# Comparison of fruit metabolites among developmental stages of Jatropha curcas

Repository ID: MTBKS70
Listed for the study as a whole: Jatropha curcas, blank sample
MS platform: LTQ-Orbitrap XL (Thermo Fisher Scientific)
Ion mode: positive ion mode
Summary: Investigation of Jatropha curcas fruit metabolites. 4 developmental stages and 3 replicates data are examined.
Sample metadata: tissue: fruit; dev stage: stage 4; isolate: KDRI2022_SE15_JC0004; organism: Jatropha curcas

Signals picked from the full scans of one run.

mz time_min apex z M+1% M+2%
261.221 40.84 7.3e4 1 13 -
1067.573 40.84 6.7e4 2 129 -
1123.596 40.84 5.0e4 1 62 20
269.149 40.84 4.7e4 - - -
121.122 40.84 4.7e4 - - -
256.227 40.91 4.9e4 - - -
199.169 41.00 5.4e4 1 11 -
217.180 41.00 5.1e4 - - -
235.174 41.10 6.0e4 - - -
535.271 41.16 6.7e4 - - -
235.188 41.25 5.0e4 - - -
545.944 41.28 1.6e5 - - -
478.293 41.35 2.3e5 1 26 -
332.280 41.41 7.4e4 1 22 -
354.261 41.41 5.1e4 - - -
532.348 41.44 4.6e5 1 29 4
353.269 41.44 3.9e5 1 24 -
537.303 41.44 2.3e5 1 28 -
515.321 41.44 1.6e5 1 35 -
553.277 41.44 1.4e5 1 23 8
522.283 41.47 3.8e5 1 24 4
223.064 41.47 8.8e4 - - -
288.253 41.47 7.7e4 1 16 -
497.311 41.47 7.0e4 1 28 -
297.082 41.47 5.9e4 1 21 15
277.138 41.47 4.5e4 - - -
546.613 41.53 7.1e4 - - -
534.937 41.57 5.7e4 - - -
518.324 41.63 1.2e5 1 37 -
315.193 41.63 4.9e4 - - -
487.297 41.66 6.2e4 - - -
535.271 41.66 5.8e4 - - -
579.283 41.72 6.5e4 1 23 -
277.216 41.82 5.0e5 1 17 -
235.174 41.85 7.0e4 - - -
235.186 41.88 9.4e4 - - -
171.149 41.91 1.7e5 - - -
235.175 41.94 8.8e4 - - -
381.243 41.94 4.4e4 1 17 -
341.251 41.97 9.1e4 1 28 -
